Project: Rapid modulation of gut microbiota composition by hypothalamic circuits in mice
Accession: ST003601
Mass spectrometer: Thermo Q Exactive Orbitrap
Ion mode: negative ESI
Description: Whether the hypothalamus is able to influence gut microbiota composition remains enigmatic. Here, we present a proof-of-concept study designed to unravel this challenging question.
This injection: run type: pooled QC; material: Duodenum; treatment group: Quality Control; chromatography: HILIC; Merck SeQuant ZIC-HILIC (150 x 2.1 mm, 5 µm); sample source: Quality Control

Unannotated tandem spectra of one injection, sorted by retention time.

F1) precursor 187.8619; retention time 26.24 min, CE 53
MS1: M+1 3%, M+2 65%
(61.9883 999);
(141.8695 685);
(159.8800 460);
(187.8622 68)

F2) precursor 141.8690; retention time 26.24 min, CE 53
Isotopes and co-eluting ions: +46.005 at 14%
(87.0636 576);
(91.9922 999)

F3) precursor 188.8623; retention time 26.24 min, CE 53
(61.9883 999);
(124.8927 138);
(142.8698 238);
(160.8804 109)

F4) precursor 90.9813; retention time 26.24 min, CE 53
(50.5651 797);
(52.1764 874);
(72.5918 999);
(75.3881 872);
(82.2427 865)

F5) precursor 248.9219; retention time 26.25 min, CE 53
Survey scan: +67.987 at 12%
(62.0117 292);
(99.9269 999);
(195.0988 373);
(246.8674 294)

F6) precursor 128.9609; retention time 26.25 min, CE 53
(61.6049 185);
(68.3441 195);
(71.1444 232);
(71.9434 184);
(75.9298 187);
(80.6535 196);
(84.9437 999);
(101.6583 189)

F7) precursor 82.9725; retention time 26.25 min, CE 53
(55.2311 897);
(59.9546 843);
(70.9902 879);
(80.4393 999)

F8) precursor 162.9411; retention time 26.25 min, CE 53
(56.0401 83);
(59.0839 84);
(61.9883 999);
(91.9920 147)

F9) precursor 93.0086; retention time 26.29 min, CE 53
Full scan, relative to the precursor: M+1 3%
(65.0145 563);
(82.9200 390);
(93.0102 999)

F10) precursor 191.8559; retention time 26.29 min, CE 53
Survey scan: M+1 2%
(61.9884 999);
(103.9540 39);
(145.8636 629);
(163.8741 418);
(191.8571 69)

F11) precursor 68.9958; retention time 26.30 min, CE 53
(53.0737 814);
(54.3110 853);
(59.3930 999);
(63.6369 926);
(65.7460 978)

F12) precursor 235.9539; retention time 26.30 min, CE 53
(61.9883 999);
(91.9909 74);
(135.0951 37);
(169.1002 37)

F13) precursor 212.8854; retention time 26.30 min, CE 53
(61.9883 653);
(83.9974 65);
(91.9924 97);
(120.9003 999);
(184.9031 169);
(209.1471 75)

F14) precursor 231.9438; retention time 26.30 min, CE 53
(61.9884 999);
(91.9910 88);
(99.9268 127);
(121.8304 40);
(198.0194 39)

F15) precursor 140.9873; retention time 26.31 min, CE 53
(58.8291 597);
(62.5946 749);
(71.3274 723);
(72.7466 626);
(73.7011 909);
(80.3267 846);
(91.9899 999);
(128.8736 699)

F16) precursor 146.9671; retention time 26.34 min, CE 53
(61.9883 999)

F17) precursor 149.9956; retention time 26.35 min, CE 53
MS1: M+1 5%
(53.2121 366);
(56.3927 355);
(81.7910 430);
(106.0059 614);
(119.5921 435);
(121.2140 429);
(149.9959 999)

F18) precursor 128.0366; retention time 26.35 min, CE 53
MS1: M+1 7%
(50.4589 103);
(82.9311 129);
(91.9917 307);
(112.7045 142);
(114.6573 149);
(117.2846 156);
(119.7214 166);
(121.5627 132);
(128.0366 999)

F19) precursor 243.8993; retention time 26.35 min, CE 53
(61.9883 999);
(89.9265 53);
(103.9212 29);
(151.9152 29);
(198.7719 25);
(243.9003 47)

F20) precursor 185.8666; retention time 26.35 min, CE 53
(57.9756 42);
(61.9883 999);
(91.9903 72);
(139.8743 488);
(157.8850 383)

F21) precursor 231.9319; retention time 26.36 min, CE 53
(61.9883 999);
(99.9268 145);
(146.9677 49);
(184.9129 50)

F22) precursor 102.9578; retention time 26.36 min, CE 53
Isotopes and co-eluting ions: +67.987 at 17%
(53.2946 600);
(59.0138 999);
(63.6513 639);
(70.7847 724);
(74.3282 703);
(80.6650 832)

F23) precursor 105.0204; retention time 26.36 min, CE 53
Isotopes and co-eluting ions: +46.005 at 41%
(55.1790 172);
(59.0137 999);
(68.9164 179);
(70.2166 179);
(86.4488 260);
(88.4726 190)

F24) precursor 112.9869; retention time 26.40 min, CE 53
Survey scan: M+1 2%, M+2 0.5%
(68.9959 999);
(112.9869 45)

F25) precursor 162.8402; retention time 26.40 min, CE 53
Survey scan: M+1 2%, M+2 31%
(61.9883 212);
(91.9900 20);
(107.1352 17);
(124.1076 20);
(162.8402 999)

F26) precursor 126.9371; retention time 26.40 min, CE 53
(75.9959 95);
(82.9466 999);
(117.0190 94)

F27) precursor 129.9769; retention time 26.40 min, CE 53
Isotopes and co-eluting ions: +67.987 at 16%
(61.9884 999);
(70.0856 22);
(76.8902 23);
(98.9043 22)

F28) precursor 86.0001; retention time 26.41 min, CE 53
(50.2531 117);
(51.2599 105);
(52.8271 118);
(56.9000 110);
(66.7551 132);
(86.0003 999)

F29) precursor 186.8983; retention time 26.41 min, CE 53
(61.9883 999);
(112.8674 40);
(122.8957 475);
(186.8991 65)

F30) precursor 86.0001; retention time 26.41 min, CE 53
(61.8591 903);
(63.2852 816);
(67.4115 772);
(70.0514 999);
(79.3626 917)

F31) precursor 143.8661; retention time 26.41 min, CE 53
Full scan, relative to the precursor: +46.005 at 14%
(56.1356 865);
(57.3344 686);
(63.2958 739);
(75.7720 773);
(88.5437 999);
(89.2268 764);
(91.9932 830);
(98.1178 833);
(103.4115 806)

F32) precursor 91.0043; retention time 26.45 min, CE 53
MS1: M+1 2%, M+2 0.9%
(50.7292 964);
(54.4403 891);
(63.6181 919);
(68.0206 999)

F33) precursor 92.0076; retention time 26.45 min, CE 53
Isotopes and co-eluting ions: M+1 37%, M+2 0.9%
(53.5067 739);
(56.0639 733);
(61.8091 720);
(65.1760 727);
(76.3801 999)

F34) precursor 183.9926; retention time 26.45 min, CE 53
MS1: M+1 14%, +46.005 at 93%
(57.9756 89);
(68.9958 999);
(69.9991 422);
(91.9908 51);
(112.9872 74);
(113.9904 199);
(115.0979 44);
(161.1352 55)

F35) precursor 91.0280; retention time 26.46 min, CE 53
(68.7893 999);
(82.4164 882)

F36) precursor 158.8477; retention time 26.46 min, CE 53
(56.6143 292);
(56.7148 246);
(91.9895 298);
(97.9651 249);
(158.8487 999)

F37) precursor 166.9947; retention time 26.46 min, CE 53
(57.0615 136);
(67.0892 167);
(68.9959 999);
(91.9907 265);
(118.8992 168)

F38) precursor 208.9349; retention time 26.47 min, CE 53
(60.2308 472);
(61.9883 527);
(71.5330 454);
(76.6823 380);
(87.6883 478);
(91.9919 999);
(95.6465 506);
(139.8876 568);
(143.8083 447)

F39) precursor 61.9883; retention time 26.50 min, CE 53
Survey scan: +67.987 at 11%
(61.9883 999)

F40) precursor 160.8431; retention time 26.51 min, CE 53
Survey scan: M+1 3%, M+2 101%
(66.2289 21);
(67.5379 20);
(78.5166 21);
(82.0929 23);
(86.5069 18);
(91.9928 33);
(107.6834 21);
(160.8434 999)

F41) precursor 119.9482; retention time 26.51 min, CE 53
(61.1166 13);
(61.9884 999);
(76.4276 18);
(85.9644 16);
(91.9900 24)

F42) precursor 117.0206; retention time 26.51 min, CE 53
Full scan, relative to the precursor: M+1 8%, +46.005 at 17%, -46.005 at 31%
(51.0417 101);
(73.0298 999);
(99.9268 376)

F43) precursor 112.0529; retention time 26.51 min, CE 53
(73.3163 116);
(84.6364 132);
(86.7292 142);
(112.0529 999)

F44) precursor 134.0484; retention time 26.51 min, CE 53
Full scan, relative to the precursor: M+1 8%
(50.9528 243);
(64.2216 233);
(68.8080 265);
(70.7533 267);
(72.6003 287);
(96.5306 343);
(107.0377 468);
(127.4028 288);
(134.0487 999)

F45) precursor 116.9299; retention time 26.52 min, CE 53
(73.0297 999);
(91.9909 398);
(99.9269 508);
(116.9296 239)

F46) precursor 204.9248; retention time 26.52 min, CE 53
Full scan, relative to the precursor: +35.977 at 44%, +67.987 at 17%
(60.8365 60);
(61.9883 999);
(63.6555 60);
(66.3916 67);
(86.5068 80);
(103.9162 85);
(126.0145 73);
(135.4772 74);
(175.7805 94);
(195.4343 82)

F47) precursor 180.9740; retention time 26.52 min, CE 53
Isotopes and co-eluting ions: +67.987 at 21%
(77.9018 264);
(91.9901 393);
(92.9209 999);
(104.0265 209)

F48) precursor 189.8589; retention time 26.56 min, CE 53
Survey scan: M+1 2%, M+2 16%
(61.9883 999);
(143.8665 617);
(161.8771 392);
(189.8594 56)

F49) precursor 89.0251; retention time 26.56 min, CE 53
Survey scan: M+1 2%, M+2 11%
(53.9727 17);
(71.0144 38);
(81.9555 25);
(89.0251 999)

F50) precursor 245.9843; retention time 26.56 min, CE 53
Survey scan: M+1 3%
(61.9883 999);
(68.9957 12)

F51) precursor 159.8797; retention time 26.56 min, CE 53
(61.9883 709);
(77.0031 78);
(91.9910 198);
(141.8692 999);
(155.8838 87);
(159.8802 734)

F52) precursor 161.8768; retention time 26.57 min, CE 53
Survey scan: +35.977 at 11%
(54.9956 107);
(58.0186 122);
(88.0044 135);
(111.0697 130);
(143.8664 999);
(161.8769 668)

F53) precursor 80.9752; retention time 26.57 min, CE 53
(51.5496 804);
(65.2558 799);
(70.4701 870);
(71.0630 822);
(75.0114 999)

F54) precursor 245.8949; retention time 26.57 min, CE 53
(59.3550 10);
(61.9883 999);
(68.9038 11);
(193.4511 12)

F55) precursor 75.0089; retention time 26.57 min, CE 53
(50.8296 106);
(75.0091 999)

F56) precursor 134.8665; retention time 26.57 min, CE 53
(59.9238 106);
(65.0145 282);
(89.0251 204);
(92.0263 642);
(134.8668 999)

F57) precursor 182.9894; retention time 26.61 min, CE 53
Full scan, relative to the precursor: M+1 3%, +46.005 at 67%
(68.9958 999);
(112.9871 265)

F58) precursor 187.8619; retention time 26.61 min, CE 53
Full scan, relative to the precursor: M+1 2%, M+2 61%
(61.9883 999);
(141.8694 690);
(159.8800 466);
(187.8622 76)

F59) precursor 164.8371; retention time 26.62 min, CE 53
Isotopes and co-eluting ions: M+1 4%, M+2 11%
(52.0312 51);
(78.9598 97);
(91.9913 73);
(164.8371 999)

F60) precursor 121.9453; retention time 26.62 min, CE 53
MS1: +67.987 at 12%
(54.0378 52);
(61.9884 999);
(84.9217 47);
(91.9913 62);
(94.0308 89);
(94.0520 52)

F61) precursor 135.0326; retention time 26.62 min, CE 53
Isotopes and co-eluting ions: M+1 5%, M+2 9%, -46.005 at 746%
(65.0146 361);
(66.0099 173);
(89.0254 318);
(91.9928 177);
(92.0261 999);
(135.0330 599)

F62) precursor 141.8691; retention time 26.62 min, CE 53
(68.0867 762);
(83.1023 887);
(99.8716 772);
(141.8693 999)

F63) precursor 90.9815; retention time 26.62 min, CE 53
(62.1022 934);
(62.1055 999);
(64.4368 892);
(65.1559 742);
(81.9821 736)
